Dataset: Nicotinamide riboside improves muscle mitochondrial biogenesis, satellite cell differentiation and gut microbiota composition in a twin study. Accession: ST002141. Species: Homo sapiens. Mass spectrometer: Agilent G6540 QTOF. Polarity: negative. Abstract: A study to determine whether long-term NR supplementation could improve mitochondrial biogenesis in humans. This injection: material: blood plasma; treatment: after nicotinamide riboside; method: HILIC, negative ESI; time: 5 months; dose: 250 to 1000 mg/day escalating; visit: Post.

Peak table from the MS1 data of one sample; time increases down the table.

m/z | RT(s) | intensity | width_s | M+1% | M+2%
348.995 | 5 | 1.3e3 | 11 | - | -
709.001 | 5 | 1.2e3 | 17 | - | -
346.996 | 7 | 1.3e3 | 8 | - | -
819.005 | 7 | 1.0e3 | 13 | - | -
794.999 | 7 | 1.0e3 | 3 | - | -
910.998 | 7 | 9.7e2 | 5 | - | -
260.995 | 7 | 9.3e2 | 12 | - | -
885.003 | 8 | 9.7e2 | 20 | - | -
344.986 | 8 | 1.4e3 | 6 | - | -
274.990 | 8 | 1.1e3 | 6 | - | -
436.999 | 9 | 1.3e3 | 9 | - | -
430.991 | 9 | 1.2e3 | 8 | - | -
690.996 | 9 | 1.1e3 | 7 | - | -
291.002 | 10 | 1.4e3 | 11 | - | -
680.999 | 10 | 1.4e3 | 16 | - | -
663.005 | 10 | 1.1e3 | 4 | - | -
416.997 | 11 | 1.4e3 | 9 | - | -
414.994 | 11 | 1.3e3 | 9 | - | -
825.004 | 11 | 1.1e3 | 6 | - | -
328.990 | 11 | 1.2e3 | 7 | - | -
570.991 | 11 | 1.2e3 | 7 | - | -
258.993 | 11 | 1.1e3 | 3 | - | -
304.995 | 12 | 1.3e3 | 8 | - | -
740.995 | 12 | 1.2e3 | 10 | - | -
288.993 | 12 | 1.1e3 | 5 | - | -
795.006 | 13 | 1.0e3 | 13 | - | -
328.998 | 13 | 1.0e3 | 6 | - | -
334.993 | 13 | 1.3e3 | 8 | - | -
384.996 | 13 | 1.3e3 | 9 | - | -
842.998 | 13 | 9.9e2 | 12 | - | -
931.006 | 14 | 1.1e3 | 20 | - | -
248.997 | 14 | 1.1e3 | 9 | - | -
340.998 | 15 | 1.4e3 | 4 | - | -
654.995 | 15 | 1.4e3 | 5 | - | -
636.995 | 15 | 1.3e3 | 17 | - | -
282.999 | 15 | 1.2e3 | 5 | - | -
620.992 | 15 | 1.2e3 | 7 | - | -
510.993 | 15 | 1.3e3 | 12 | - | -
745.008 | 15 | 1.2e3 | 4 | - | -
388.997 | 16 | 1.5e3 | 7 | - | -
474.994 | 16 | 1.5e3 | 9 | - | -
404.995 | 16 | 1.4e3 | 16 | - | -
911.010 | 16 | 9.6e2 | 11 | - | -
254.992 | 16 | 9.5e2 | 5 | - | -
274.995 | 16 | 1.3e3 | 12 | - | -
628.996 | 16 | 1.2e3 | 8 | - | -
701.005 | 16 | 1.2e3 | 4 | - | -
330.996 | 16 | 1.1e3 | 10 | - | -
446.991 | 17 | 1.4e3 | 10 | - | -
574.995 | 17 | 1.3e3 | 15 | - | -
843.012 | 17 | 9.4e2 | 7 | - | -
891.005 | 17 | 9.3e2 | 15 | - | -
848.999 | 18 | 1.3e3 | 11 | - | -
460.993 | 18 | 1.2e3 | 13 | - | -
828.997 | 18 | 1.1e3 | 10 | - | -
280.988 | 19 | 1.2e3 | 7 | - | -
744.998 | 19 | 1.1e3 | 10 | - | -
783.010 | 19 | 1.1e3 | 8 | - | -
881.009 | 19 | 1.0e3 | 7 | - | -
647.007 | 19 | 9.6e2 | 3 | - | -
328.995 | 19 | 9.1e2 | 5 | - | -
316.990 | 19 | 1.4e3 | 20 | - | -
586.995 | 19 | 1.2e3 | 5 | - | -
752.997 | 19 | 1.1e3 | 6 | - | -
212.996 | 19 | 1.0e3 | 11 | - | -
410.998 | 19 | 9.5e2 | 4 | - | -
929.011 | 19 | 9.3e2 | 6 | - | -
240.990 | 20 | 1.4e3 | 9 | - | -
741.003 | 20 | 1.3e3 | 2 | - | -
825.010 | 20 | 9.9e2 | 6 | - | -
340.994 | 21 | 1.4e3 | 7 | - | -
519.003 | 21 | 1.3e3 | 4 | - | -
254.988 | 21 | 1.1e3 | 7 | - | -
1034.998 | 21 | 9.2e2 | 9 | - | -
236.981 | 21 | 1.3e3 | 16 | - | -
645.003 | 21 | 1.1e3 | 6 | - | -
272.998 | 21 | 1.0e3 | 6 | - | -
360.989 | 22 | 1.4e3 | 6 | - | -
168.991 | 22 | 1.1e3 | 5 | - | -
708.993 | 22 | 9.4e2 | 3 | - | -
260.996 | 26 | 1.4e3 | 6 | - | -
553.000 | 26 | 1.4e3 | 10 | - | -
977.011 | 26 | 1.2e3 | 25 | - | -
278.992 | 26 | 1.2e3 | 11 | - | -
867.012 | 26 | 1.1e3 | 16 | - | -
839.006 | 26 | 1.1e3 | 20 | - | -
815.007 | 27 | 1.5e3 | 11 | - | -
707.007 | 27 | 1.4e3 | 13 | - | -
699.000 | 27 | 1.4e3 | 53 | - | -
728.998 | 27 | 1.3e3 | 6 | - | -
817.005 | 27 | 1.3e3 | 26 | - | -
941.008 | 27 | 1.3e3 | 20 | - | -
843.007 | 27 | 1.3e3 | 13 | - | -
911.008 | 27 | 1.3e3 | 27 | - | -
753.007 | 27 | 1.2e3 | 4 | - | -
887.008 | 27 | 1.2e3 | 20 | - | -
877.005 | 27 | 1.1e3 | 32 | - | -
919.010 | 27 | 1.0e3 | 6 | - | -
993.009 | 27 | 9.7e2 | 24 | - | -
925.010 | 27 | 9.6e2 | 43 | - | -
